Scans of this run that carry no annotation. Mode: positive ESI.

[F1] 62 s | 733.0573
Ion m/z | relative abundance [%]
---: | ---:
644.0097 | 100
622.0269 | 92
386.0172 | 69
377.0187 | 63
643.9687 | 48
115.0366 | 40
149.0108 | 36
131.0021 | 33
514.5195 | 30
602.0247 | 28
504.3671 | 25
478.4684 | 24
215.9156 | 23
498.4279 | 23
526.8963 | 22
376.9716 | 21
425.4157 | 21
562.4775 | 21
358.0067 | 20
413.9141 | 20
578.5864 | 20
641.9659 | 19
348.0689 | 19
382.7740 | 19
640.9901 | 19
331.9749 | 18
377.2361 | 18
554.3783 | 18
312.0103 | 18
649.9879 | 18
716.0869 | 17
503.0735 | 16
597.9134 | 16
311.0525 | 16
378.9680 | 16
623.0273 | 16

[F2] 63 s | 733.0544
Ion m/z | relative abundance [%]
---: | ---:
622.0241 | 100
377.0143 | 66
644.0127 | 32
149.0108 | 23
386.0342 | 17
641.0103 | 17
244.9286 | 15
397.0433 | 15
391.9713 | 14
601.5073 | 13
645.0228 | 13
191.0419 | 12
486.1579 | 12
361.0833 | 11
376.4489 | 10
209.0339 | 9
587.3774 | 9
598.0026 | 9
623.0391 | 9
125.9969 | 9
527.0338 | 9
652.4271 | 9
661.5206 | 9
251.2963 | 8
475.1529 | 8
537.4406 | 8
582.0019 | 8
600.1393 | 8
387.1965 | 8
570.9816 | 8
602.0149 | 8
621.2933 | 8
642.0137 | 8
223.0483 | 7
318.6772 | 7
390.0245 | 7

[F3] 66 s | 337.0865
Ion m/z | relative abundance [%]
---: | ---:
335.1653 | 100
227.9173 | 85
195.0192 | 73
245.0324 | 73
262.9488 | 73
307.1412 | 70
244.9939 | 68
169.0174 | 65
237.0291 | 65
312.1581 | 63
275.2556 | 60
262.9165 | 58
314.1317 | 55
209.0294 | 52
295.0956 | 48
331.8624 | 48
331.2063 | 45
196.0257 | 42
331.2368 | 40

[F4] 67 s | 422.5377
Ion m/z | relative abundance [%]
---: | ---:
167.0205 | 100
377.0135 | 65
397.0240 | 57
313.8912 | 43
357.2430 | 43
376.9590 | 39
151.0005 | 35
149.0130 | 34
292.9036 | 34
331.2386 | 34
303.9915 | 33
169.0257 | 32
329.9087 | 30
391.9640 | 30
205.9890 | 29
347.1443 | 29
384.0576 | 29
230.0850 | 28
268.8947 | 28
243.9189 | 27
290.0023 | 27
309.1203 | 27
185.0012 | 26
233.0342 | 26
418.1741 | 26
413.9843 | 24
285.9388 | 23
316.1549 | 23
350.2433 | 23
421.0305 | 23
180.9830 | 22
220.9689 | 22
326.9308 | 22
378.2278 | 22
197.0110 | 21
331.1985 | 21

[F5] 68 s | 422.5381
Ion m/z | relative abundance [%]
---: | ---:
377.0193 | 100
397.0195 | 34
131.0015 | 29
167.0176 | 29
99.0447 | 24
149.0083 | 21
379.0417 | 20
375.2551 | 19
373.9708 | 19
373.6678 | 18
127.9834 | 18
376.2108 | 18
253.9595 | 17
149.0612 | 16
222.1486 | 16
348.1282 | 16
312.9328 | 15
246.9823 | 14
386.0291 | 14
398.4682 | 14
301.9446 | 13
311.0553 | 13
170.9935 | 12
374.9714 | 12
220.9278 | 12
246.9153 | 12
341.9649 | 12
359.0503 | 12
365.3201 | 12
404.1457 | 12
247.9310 | 11
185.9505 | 11
368.2777 | 11
243.9423 | 10
327.0331 | 10
328.9462 | 10

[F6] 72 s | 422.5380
Ion m/z | relative abundance [%]
---: | ---:
149.0106 | 100
377.0073 | 79
180.9863 | 49
313.1983 | 42
244.0188 | 40
320.9449 | 38
376.3926 | 37
277.9007 | 35
130.9981 | 32
360.1210 | 31
134.9952 | 29
282.0387 | 29
229.9141 | 28
328.9857 | 27
328.9109 | 26
394.9398 | 26
264.9963 | 25
331.2087 | 25
349.1190 | 25
311.1194 | 24
362.9822 | 24
365.9240 | 24
351.2265 | 23
364.9482 | 23
377.3589 | 23
137.0093 | 22
284.9818 | 22
330.3185 | 22
349.0073 | 22
412.0127 | 22
167.0134 | 21
242.9419 | 21
350.2208 | 21
146.9765 | 20
166.9321 | 20

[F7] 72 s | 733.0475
Ion m/z | relative abundance [%]
---: | ---:
622.0349 | 100
377.0156 | 52
149.0065 | 30
644.0185 | 26
386.0038 | 24
602.0358 | 24
640.9980 | 21
230.8958 | 17
520.0101 | 17
452.4470 | 15
576.6378 | 15
133.0033 | 14
359.9528 | 13
390.9642 | 13
421.8912 | 13
190.0292 | 13
397.0193 | 12
623.0404 | 12
640.1992 | 12
445.8340 | 12
470.8388 | 12
212.9589 | 11
406.9375 | 11
339.2112 | 11
376.4658 | 11
538.0184 | 11
545.0710 | 11
637.8024 | 11
222.9699 | 10
267.9409 | 10
281.1035 | 10
539.8640 | 10
115.0377 | 10
310.0343 | 10
491.1147 | 10
569.1678 | 10

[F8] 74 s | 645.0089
Ion m/z | relative abundance [%]
---: | ---:
645.0109 | 100
312.8942 | 23
562.5184 | 21
603.0223 | 17
480.4804 | 16
553.4417 | 16
500.9573 | 15
377.9516 | 14
432.9182 | 14
470.8914 | 14
366.8317 | 13
438.7565 | 13
473.0583 | 13
318.8948 | 12
455.0101 | 12
556.0187 | 12
452.9814 | 12
597.3036 | 11
357.8786 | 11
508.1783 | 11
508.3621 | 11
518.0136 | 11
545.9167 | 11
552.8872 | 11
554.0042 | 11
570.2039 | 10
393.9712 | 9
493.1320 | 9
511.4215 | 9
576.9738 | 9
484.9863 | 9
537.0543 | 9
559.5615 | 9
590.5007 | 8

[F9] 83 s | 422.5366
Ion m/z | relative abundance [%]
---: | ---:
149.0121 | 100
377.0100 | 76
376.4623 | 66
397.0204 | 52
331.2134 | 45
341.1405 | 38
256.0215 | 37
319.2132 | 36
182.9892 | 36
118.0847 | 34
323.9917 | 34
246.9194 | 32
204.9432 | 30
313.2060 | 30
386.0202 | 30
308.9886 | 27
358.0147 | 25
134.9915 | 24
309.2089 | 23
344.9711 | 23
205.9833 | 22
353.2380 | 22
368.1379 | 22
131.0046 | 21
296.9797 | 21
337.0005 | 21
126.9963 | 21
248.9050 | 21
116.0257 | 20
237.0253 | 20
275.1411 | 20
349.2229 | 20
219.9937 | 19
352.0083 | 19
207.0251 | 18
364.0674 | 18

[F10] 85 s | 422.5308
Ion m/z | relative abundance [%]
---: | ---:
377.0158 | 100
167.0210 | 43
331.1904 | 23
377.4376 | 20
383.3439 | 18
165.0204 | 16
295.1960 | 16
275.0838 | 15
210.9323 | 15
228.9065 | 15
252.9346 | 15
269.9313 | 14
115.0847 | 14
141.0716 | 14
189.0444 | 14
331.9664 | 14
238.9758 | 13
386.0222 | 13
112.9893 | 13
238.9360 | 13
396.9481 | 13
208.0039 | 12
288.9142 | 12
296.9971 | 12
304.3736 | 11
307.9814 | 11
375.0135 | 11
352.9202 | 9
371.3863 | 9
376.1971 | 9
134.9900 | 9
247.9344 | 9
149.0109 | 8
220.8924 | 8
229.7484 | 8
259.0217 | 8

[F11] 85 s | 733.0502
Ion m/z | relative abundance [%]
---: | ---:
622.0291 | 100
377.0134 | 44
643.9946 | 29
130.9992 | 23
167.0168 | 22
406.4365 | 17
149.0114 | 17
115.0386 | 17
602.0278 | 16
624.0247 | 16
558.0312 | 16
345.9753 | 15
623.0583 | 15
415.8719 | 14
423.0395 | 14
453.9921 | 14
604.1249 | 14
540.5964 | 12
672.9263 | 12
621.0385 | 12
640.9931 | 12
640.9431 | 12
245.9336 | 11
264.0631 | 11
266.9400 | 11
434.4946 | 11
568.9035 | 11
645.0088 | 11
727.4105 | 11
180.1756 | 11
422.9539 | 11
304.0251 | 10
113.1071 | 10
566.9621 | 10
442.3133 | 10
487.9452 | 10

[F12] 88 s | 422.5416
Ion m/z | relative abundance [%]
---: | ---:
377.0216 | 100
381.0601 | 53
345.2072 | 41
339.9329 | 35
176.0258 | 34
266.0379 | 34
313.2077 | 34
331.2056 | 32
386.0182 | 31
297.9696 | 30
327.9622 | 30
378.9581 | 30
243.9384 | 27
312.9622 | 27
240.9168 | 25
376.9601 | 25
393.0703 | 25
149.0085 | 24
326.9032 | 24
341.9318 | 24
370.0179 | 24
277.0977 | 23
413.9770 | 23
214.9260 | 22
225.9256 | 22
232.9572 | 22
338.1548 | 22
415.2061 | 22
269.9325 | 21
332.2207 | 21
292.1220 | 20
337.0421 | 20
337.1954 | 20
268.8915 | 19
349.1917 | 19
227.9571 | 18

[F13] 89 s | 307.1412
Ion m/z | relative abundance [%]
---: | ---:
307.1382 | 100
289.1243 | 96
259.0807 | 66
243.0849 | 40
274.1058 | 31
231.0795 | 19
230.0741 | 14
275.1088 | 13
288.1239 | 13
200.0726 | 13
217.0704 | 10
216.0584 | 9
101.0582 | 9
240.9966 | 9
258.1106 | 8
95.0873 | 8
222.0375 | 8
267.1757 | 8
203.0979 | 7
161.0450 | 7
257.1030 | 7
290.1268 | 7
142.0753 | 7
166.0591 | 6
197.0208 | 6
171.0002 | 6
186.0796 | 6
199.0619 | 6
241.0656 | 6
257.0216 | 6
260.0836 | 6
213.0710 | 6
222.1095 | 6
240.0710 | 6
247.2424 | 6
218.0690 | 5

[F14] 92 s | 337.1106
Ion m/z | relative abundance [%]
---: | ---:
177.0084 | 100
263.0006 | 87
228.0410 | 68
169.0172 | 62
331.2170 | 62
115.0355 | 55
281.0533 | 55
331.9663 | 53
167.0196 | 51
254.0380 | 51
255.1330 | 51
211.1417 | 49
335.2127 | 49
334.8221 | 47
323.0252 | 45
257.0881 | 43
315.8850 | 38
244.9491 | 36
294.8931 | 34

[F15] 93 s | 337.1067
Ion m/z | relative abundance [%]
---: | ---:
337.1038 | 100
130.1550 | 10
196.9454 | 9
209.9991 | 9
146.9955 | 9
275.9803 | 9
96.0434 | 8
151.0078 | 8
275.0462 | 8
332.2325 | 8
251.0405 | 8
265.0034 | 8
262.1145 | 7
174.9715 | 7
280.9376 | 7
266.9284 | 6
286.0416 | 6
309.0270 | 6
169.0143 | 6
276.0391 | 6
237.0263 | 6
140.9811 | 5
239.1245 | 5
145.0210 | 5
274.9888 | 5
226.9724 | 5
296.1488 | 5
312.9882 | 5
317.8265 | 5
262.9987 | 4
279.9986 | 4

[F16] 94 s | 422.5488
Ion m/z | relative abundance [%]
---: | ---:
331.2278 | 100
397.0159 | 90
377.0587 | 84
318.0039 | 78
131.0009 | 74
112.9922 | 67
149.0079 | 66
332.2178 | 62
357.0807 | 59
297.9665 | 55
377.0186 | 52
255.9571 | 50
245.9411 | 48
128.1495 | 47
385.4092 | 45
337.2048 | 43
400.9416 | 43
234.9629 | 41
239.9562 | 41
247.9373 | 41
272.9607 | 41
297.0213 | 40
196.9671 | 38
224.9286 | 38
413.9803 | 38
393.9735 | 36
417.9681 | 36
312.9930 | 34
313.2151 | 34
313.9285 | 34
384.0255 | 34
214.9197 | 31
305.0906 | 31
311.9358 | 31
334.8927 | 31
411.9777 | 31

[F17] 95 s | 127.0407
Ion m/z | relative abundance [%]
---: | ---:
127.0380 | 100
84.9623 | 86
102.9702 | 40
120.9872 | 17
84.0453 | 8
81.0433 | 8
79.0197 | 7
92.1262 | 5

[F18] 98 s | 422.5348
Ion m/z | relative abundance [%]
---: | ---:
149.0141 | 100
397.0331 | 60
386.0370 | 33
377.0101 | 31
372.9699 | 29
329.1114 | 28
379.9617 | 25
265.9491 | 24
403.2099 | 24
338.1981 | 23
117.0812 | 22
394.9180 | 22
242.9846 | 21
243.9466 | 21
313.2003 | 21
347.0347 | 21
351.1925 | 21
355.2109 | 21
167.0271 | 20
254.9232 | 20
267.1094 | 20
275.1580 | 20
338.8305 | 20
357.2272 | 20
227.8504 | 19
130.9953 | 18
227.9217 | 18
219.9356 | 18
232.9108 | 18
287.9559 | 18
331.0206 | 18
376.2103 | 18
323.0067 | 17
404.9709 | 17
212.9471 | 16
247.9415 | 16

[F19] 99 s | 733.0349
Ion m/z | relative abundance [%]
---: | ---:
622.0266 | 100
644.0145 | 59
623.0368 | 46
167.0270 | 38
377.0229 | 37
149.0111 | 31
416.9384 | 27
602.0241 | 27
522.9052 | 24
246.8773 | 24
386.0270 | 22
472.9537 | 22
444.9547 | 20
559.4600 | 20
418.4189 | 19
386.9985 | 19
397.0196 | 19
615.2781 | 19
568.0347 | 17
330.8375 | 16
617.4073 | 16
641.0286 | 16
296.9344 | 16
476.8724 | 16
621.6703 | 16
288.0363 | 15
397.1029 | 15
429.0922 | 15
557.0141 | 15
583.9852 | 15
681.0082 | 15
465.4463 | 14
545.0790 | 14
635.3760 | 14
411.9133 | 13
518.0005 | 13

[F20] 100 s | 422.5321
Ion m/z | relative abundance [%]
---: | ---:
377.0283 | 100
350.1600 | 67
274.9361 | 63
132.0132 | 62
149.0130 | 62
386.0244 | 60
232.9226 | 59
376.9967 | 52
164.9627 | 49
230.9359 | 45
377.2149 | 42
315.8940 | 41
350.9469 | 41
180.9727 | 40
251.9346 | 40
274.9913 | 40
206.9321 | 38
388.9057 | 38
130.9956 | 37
158.9965 | 37
167.1837 | 37
314.9626 | 37
331.8624 | 36
186.9627 | 34
270.9172 | 34
272.9326 | 34
296.8705 | 34
332.2150 | 34
293.1269 | 33
298.9340 | 33
313.1620 | 32
345.9051 | 32
351.9540 | 32
167.0203 | 30
185.9958 | 30
207.0190 | 30

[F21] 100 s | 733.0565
Ion m/z | relative abundance [%]
---: | ---:
622.0328 | 100
131.0027 | 49
644.0105 | 49
377.0122 | 29
641.5081 | 24
589.6048 | 21
386.0275 | 19
449.8701 | 19
432.8486 | 18
620.6484 | 17
676.8651 | 16
228.9548 | 15
287.9956 | 15
641.4620 | 15
267.9294 | 14
397.0587 | 14
204.0885 | 14
258.0741 | 14
283.9283 | 14
382.0025 | 14
132.9949 | 13
353.8983 | 13
533.8117 | 13
645.0077 | 13
306.9048 | 12
418.8479 | 12
504.5981 | 12
149.0113 | 12
292.9566 | 12
302.9362 | 11
373.9585 | 11
423.8143 | 11
269.9288 | 11
452.5042 | 11
602.0370 | 11
651.1866 | 11

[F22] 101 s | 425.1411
Ion m/z | relative abundance [%]
---: | ---:
386.0239 | 100
377.0128 | 82
331.2185 | 66
376.9892 | 47
131.0036 | 46
323.2302 | 45
319.1058 | 44
425.1461 | 44
173.0387 | 41
287.9570 | 40
237.0279 | 39
240.9364 | 39
332.9391 | 39
174.0411 | 38
341.2199 | 34
382.0121 | 34
207.0957 | 32
229.9138 | 32
257.1162 | 32
313.1972 | 32
381.0242 | 32
350.0315 | 29
385.3524 | 28
107.0518 | 26
149.0088 | 26
269.9377 | 26
273.9177 | 26
387.0663 | 26
389.7421 | 26
397.0179 | 26
249.9839 | 25
276.8365 | 25
307.9825 | 25
397.9099 | 25
408.9154 | 25
231.9940 | 24

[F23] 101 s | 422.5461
Ion m/z | relative abundance [%]
---: | ---:
377.0274 | 100
304.1809 | 98
313.2073 | 98
169.0318 | 96
243.9414 | 87
250.9295 | 73
334.9856 | 73
214.9174 | 67
376.7034 | 67
130.9832 | 62
196.9193 | 58
288.9334 | 58
380.6650 | 58
236.1659 | 53
107.0495 | 51
145.9304 | 51
209.9802 | 51
232.1262 | 51
332.2091 | 51
365.9748 | 51
199.9479 | 49
318.1764 | 47
187.1387 | 44
219.0168 | 44
245.8838 | 44
267.9430 | 44
374.2007 | 44
408.8975 | 44
419.2918 | 44
172.9840 | 42
210.9177 | 42
244.9806 | 42
365.0076 | 42
252.8939 | 40
304.0673 | 40
307.9606 | 40

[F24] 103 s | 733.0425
Ion m/z | relative abundance [%]
---: | ---:
622.0287 | 100
149.0119 | 52
377.0172 | 40
644.0121 | 38
623.0364 | 35
376.4554 | 23
386.0202 | 23
641.0020 | 23
602.0099 | 21
130.9992 | 20
362.0758 | 19
592.3124 | 17
431.0390 | 16
406.8513 | 15
396.9642 | 14
397.0326 | 14
380.4233 | 13
277.0513 | 13
647.2980 | 13
112.9873 | 12
346.1021 | 12
183.9216 | 12
351.9582 | 12
492.7279 | 12
598.3244 | 12
606.0079 | 12
624.0424 | 12
309.9492 | 11
528.3825 | 11
553.9086 | 11
582.0080 | 11
641.5238 | 11
675.0954 | 11
288.9323 | 10
376.7344 | 10
602.0545 | 10

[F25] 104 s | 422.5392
Ion m/z | relative abundance [%]
---: | ---:
377.0172 | 100
167.0226 | 53
149.0091 | 38
397.0254 | 35
223.0670 | 29
350.9499 | 29
386.0199 | 27
399.1979 | 22
247.0467 | 20
376.7195 | 20
420.9867 | 19
259.9681 | 18
333.1795 | 18
376.8092 | 18
381.2826 | 18
317.9917 | 17
293.0504 | 16
309.0906 | 16
379.0113 | 16
392.1061 | 14
333.0234 | 14
365.0580 | 14
190.0322 | 13
385.2293 | 13
385.9740 | 13
392.2805 | 13
402.9907 | 13
204.9726 | 13
286.9315 | 13
121.9541 | 12
157.0433 | 12
334.1736 | 12
416.9053 | 12
206.9585 | 11
269.9308 | 11
269.9929 | 11

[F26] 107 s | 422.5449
Ion m/z | relative abundance [%]
---: | ---:
235.9650 | 100
265.9465 | 96
149.0091 | 95
167.0213 | 84
187.0281 | 73
131.0054 | 65
240.9406 | 64
377.0111 | 64
415.9751 | 60
112.9916 | 58
185.9531 | 53
272.0418 | 53
134.9978 | 49
290.9260 | 47
313.2036 | 47
370.0062 | 47
380.3422 | 47
269.9196 | 45
273.8902 | 45
342.1909 | 45
366.9687 | 45
371.9750 | 45
108.0551 | 42
228.9598 | 42
229.9827 | 42
350.0459 | 42
400.1078 | 40
365.9498 | 38
379.4471 | 38
289.9384 | 36
331.9474 | 36
389.1103 | 36
394.0661 | 36
203.9555 | 35
246.9170 | 35
248.9362 | 35

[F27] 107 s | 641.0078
Ion m/z | relative abundance [%]
---: | ---:
641.0034 | 100
622.0170 | 98
571.0348 | 93
387.4668 | 87
234.9688 | 72
307.9373 | 70
338.9380 | 70
467.9078 | 65
176.9949 | 61
455.1541 | 59
240.9968 | 57
560.9004 | 57
386.3190 | 54
506.3297 | 54
344.8750 | 50
370.9517 | 50
546.5461 | 50
602.0222 | 50
295.9728 | 48
413.8653 | 48
587.1198 | 48
528.0283 | 46
423.9147 | 43
487.0572 | 41
490.8333 | 41
534.0385 | 41
558.9239 | 41
247.9204 | 39
271.9469 | 39
497.9988 | 39
543.8048 | 39
309.9531 | 37
475.1616 | 37
205.0700 | 35
478.7360 | 35
548.7938 | 35

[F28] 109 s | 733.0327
Ion m/z | relative abundance [%]
---: | ---:
622.0305 | 100
644.0011 | 32
397.0310 | 30
377.0240 | 24
602.0328 | 21
130.9982 | 16
535.2081 | 16
115.0354 | 15
363.9329 | 15
621.9755 | 14
299.8971 | 13
558.0212 | 13
315.8787 | 13
293.9474 | 12
237.0314 | 11
434.8090 | 11
383.9937 | 11
386.0287 | 11
393.9694 | 11
246.9134 | 10
205.9578 | 9
373.9533 | 9
540.9895 | 9
716.5010 | 9
481.1570 | 9
562.6221 | 9
601.4225 | 9
169.0135 | 8
262.9202 | 8
318.1230 | 8
343.8828 | 8
378.7125 | 8
431.9021 | 8
473.8134 | 8
588.6101 | 8
132.0057 | 8

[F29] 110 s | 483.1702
Ion m/z | relative abundance [%]
---: | ---:
483.1742 | 100
307.1400 | 48
277.0914 | 30
259.0856 | 19
308.1417 | 18
395.7657 | 15
186.0069 | 13
123.0650 | 12
442.3265 | 11
355.8906 | 10
362.9978 | 10
386.1244 | 9
461.1400 | 9
296.8775 | 9
445.5351 | 9
202.0505 | 8
463.0273 | 8
328.9395 | 8
332.9251 | 8
173.0024 | 8
480.6827 | 8
149.0586 | 7
249.0983 | 7
278.1013 | 7
292.1208 | 7
348.9422 | 7
478.9736 | 7
182.0582 | 7
420.0208 | 7
425.1344 | 7
481.2113 | 7
192.8821 | 6
242.9366 | 6
294.9478 | 6
343.1927 | 6
345.2310 | 6

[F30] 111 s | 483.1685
Ion m/z | relative abundance [%]
---: | ---:
307.1374 | 100
277.0905 | 37
275.1181 | 19
308.1380 | 15
245.1026 | 14
407.0689 | 14
183.1982 | 11
292.1212 | 11
337.1956 | 11
125.0813 | 10
257.1060 | 10
245.0667 | 9
234.0704 | 9
347.6991 | 9
254.8935 | 9
244.0638 | 8
275.1426 | 8
292.8944 | 8
413.0198 | 8
197.0082 | 8
290.1418 | 8
443.5382 | 8
321.9825 | 7
355.2172 | 7
435.9169 | 7
278.0904 | 7
296.1929 | 7
261.0945 | 7
444.9152 | 7
461.0593 | 7
123.0652 | 6
275.0054 | 6
232.0938 | 6
293.1274 | 6
369.9373 | 6
393.4433 | 6

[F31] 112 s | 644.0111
Ion m/z | relative abundance [%]
---: | ---:
644.0114 | 100
641.0052 | 10
138.0531 | 9
389.0783 | 4
444.9635 | 4
622.0157 | 4
597.2252 | 4
468.8120 | 4
293.1674 | 3
525.9626 | 3
307.8329 | 3
427.9695 | 3
434.3885 | 3
559.7659 | 3
602.0233 | 3
619.1363 | 3
289.0591 | 3
447.9603 | 3
518.9420 | 3
477.9782 | 3
562.4318 | 3
332.8795 | 3
393.0150 | 3
528.3474 | 3
552.9387 | 3
601.9475 | 3
624.0424 | 3
450.4606 | 3
623.1371 | 3
336.9532 | 2
468.9506 | 2
572.2664 | 2
371.9718 | 2
170.9474 | 2
335.1894 | 2
373.1500 | 2

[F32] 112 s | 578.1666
Ion m/z | relative abundance [%]
---: | ---:
254.0572 | 100
296.0669 | 34
156.0081 | 21
318.0564 | 20
255.0555 | 19
254.0304 | 18
465.1208 | 18
416.1115 | 17
496.4977 | 16
489.7635 | 15
230.0922 | 14
391.0657 | 14
438.9705 | 11
487.4758 | 11
417.1207 | 11
225.0831 | 10
91.0316 | 10
176.0628 | 10
147.0861 | 10
318.0283 | 10
365.8719 | 10
430.0973 | 10
229.0723 | 9
241.1514 | 9
216.0325 | 9
409.1102 | 9
549.0684 | 9
270.8551 | 9
443.0079 | 9
500.4110 | 9
538.8848 | 9
148.0712 | 8
254.1050 | 8
411.1737 | 8
465.0005 | 8
470.0706 | 8

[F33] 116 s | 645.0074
Ion m/z | relative abundance [%]
---: | ---:
645.0078 | 100
467.6609 | 42
622.0196 | 39
429.0003 | 30
510.8855 | 30
421.9880 | 29
595.7245 | 29
280.9240 | 28
561.8316 | 28
219.9547 | 27
571.8574 | 27
385.9757 | 25
456.0736 | 24
165.0544 | 22
240.8767 | 22
273.0662 | 22
380.0481 | 22
643.1382 | 22
136.9911 | 21
220.9416 | 21
227.9825 | 21
631.3868 | 21
317.9995 | 20
410.9690 | 20
522.8308 | 20
548.4070 | 20
640.9920 | 20
347.2424 | 19
389.9036 | 19
488.0583 | 18
546.8624 | 18
568.5169 | 18
578.9009 | 18
470.5023 | 17
494.1187 | 17
556.7621 | 17

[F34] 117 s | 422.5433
Ion m/z | relative abundance [%]
---: | ---:
377.0158 | 100
167.0225 | 64
137.0140 | 41
289.9398 | 34
149.0097 | 31
229.9534 | 29
175.0059 | 28
236.9447 | 28
366.1305 | 28
108.0420 | 27
316.0255 | 27
331.1968 | 26
358.1976 | 26
364.0371 | 26
83.0220 | 24
106.9242 | 24
295.7226 | 24
182.9375 | 23
122.0012 | 22
308.6919 | 22
331.9426 | 22
376.7227 | 22
404.3895 | 22
168.9749 | 21
225.9801 | 21
182.9948 | 20
229.0748 | 20
268.9850 | 20
287.9588 | 20
203.0574 | 19
274.9295 | 19
247.9247 | 18
289.0393 | 18
308.9453 | 18
332.8799 | 18
342.2549 | 18

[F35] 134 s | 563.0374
Ion m/z | relative abundance [%]
---: | ---:
291.1408 | 100
293.0139 | 90
295.0172 | 24
271.0272 | 21
292.1477 | 17
401.0361 | 12
294.0120 | 12
479.9726 | 8
273.0822 | 6
503.8339 | 6
513.0820 | 6
298.9967 | 6
472.8126 | 6
290.0066 | 5
442.9722 | 5
363.9989 | 5
388.4429 | 5
349.9909 | 5
455.8194 | 5
214.0228 | 5
155.9959 | 4
304.8314 | 4
311.0232 | 4
471.9867 | 4
115.0216 | 4
261.0941 | 4
394.8600 | 4
413.2701 | 4

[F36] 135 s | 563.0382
Ion m/z | relative abundance [%]
---: | ---:
293.0121 | 100
291.1440 | 39
294.0143 | 13
311.0252 | 9
295.0141 | 9
345.0008 | 8
271.0293 | 7
156.0095 | 6
485.4936 | 5
157.0209 | 4

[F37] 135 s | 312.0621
Ion m/z | relative abundance [%]
---: | ---:
312.0615 | 100
134.0582 | 45
198.0255 | 26
161.0818 | 16
162.0661 | 16
189.0918 | 15
146.0515 | 15
160.0699 | 14
149.0654 | 14
150.0534 | 14
164.9847 | 14
179.0461 | 14
84.9636 | 12
156.0132 | 12
210.9892 | 10
236.9893 | 10
283.0607 | 10
218.0868 | 9
229.1086 | 9
265.0573 | 9
93.0349 | 8
166.9765 | 8
167.0216 | 8
256.0112 | 8
296.0543 | 8
204.0721 | 8
212.0034 | 8
253.0579 | 8
116.0480 | 7
85.9505 | 7
136.0773 | 7
147.0810 | 7
194.0416 | 7
271.0238 | 7
294.0569 | 7
310.1306 | 7

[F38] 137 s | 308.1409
Ion m/z | relative abundance [%]
---: | ---:
290.1342 | 100
259.1165 | 78
275.1125 | 62
291.1389 | 34
200.0698 | 31
212.0668 | 27
244.0933 | 26
189.0764 | 24
260.1242 | 24
245.0636 | 20
259.0883 | 18
243.0772 | 17
282.9982 | 16
276.1217 | 15
217.0601 | 14
233.0027 | 13
215.0874 | 13
289.1339 | 12
248.1002 | 12
185.0370 | 11
246.0232 | 11
146.9941 | 11
184.0726 | 11
232.0995 | 11
201.0735 | 10
112.9948 | 10
241.0502 | 10
172.0741 | 10
174.0684 | 10
186.1043 | 10
281.0923 | 10
292.1384 | 10
111.0777 | 9
156.0042 | 9
222.0204 | 9
203.9598 | 9

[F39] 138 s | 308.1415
Ion m/z | relative abundance [%]
---: | ---:
290.1368 | 100
259.1160 | 87
275.1094 | 64
200.0673 | 29
243.0857 | 28
215.0937 | 26
291.1390 | 23
308.1413 | 20
260.1144 | 15
257.1118 | 14
259.0806 | 13
201.0751 | 12
134.0563 | 11
189.0720 | 11
231.0836 | 11
175.9747 | 11
258.0844 | 11
158.8052 | 10
213.9003 | 10
161.0852 | 9
214.0901 | 9
165.0536 | 8
242.0957 | 8
173.0798 | 8
198.0147 | 8
137.0573 | 8
228.0970 | 8
184.0699 | 7
188.0792 | 7
174.9942 | 7
217.0135 | 7
225.0738 | 7
161.0481 | 7
246.0951 | 7
274.0787 | 7
217.0679 | 7

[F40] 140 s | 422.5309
Ion m/z | relative abundance [%]
---: | ---:
131.0025 | 100
149.0108 | 91
167.0248 | 80
331.2132 | 73
377.0226 | 72
311.9400 | 52
287.9519 | 45
358.7070 | 45
376.4494 | 41
271.9266 | 39
393.1610 | 38
123.0854 | 37
378.0130 | 35
118.0884 | 34
162.9759 | 34
289.9086 | 34
293.9979 | 34
296.9296 | 34
412.8729 | 34
151.0091 | 32
207.8502 | 32
381.9214 | 32
386.0150 | 32
98.9759 | 30
128.9835 | 30
134.9975 | 30
153.0033 | 30
286.7657 | 29
313.1953 | 29
326.8665 | 29
397.0228 | 29
182.9701 | 28
294.1145 | 28
298.9616 | 28
318.9474 | 28
335.2297 | 28

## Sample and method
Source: Homo sapiens
Mass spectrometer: impact
Material: feces
Clinical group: healthy
Extract: ethanol-water (9:1)
Method: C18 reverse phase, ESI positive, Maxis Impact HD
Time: day 6
Study: Malawi Legume Study
Tags: Stool, metabolomics
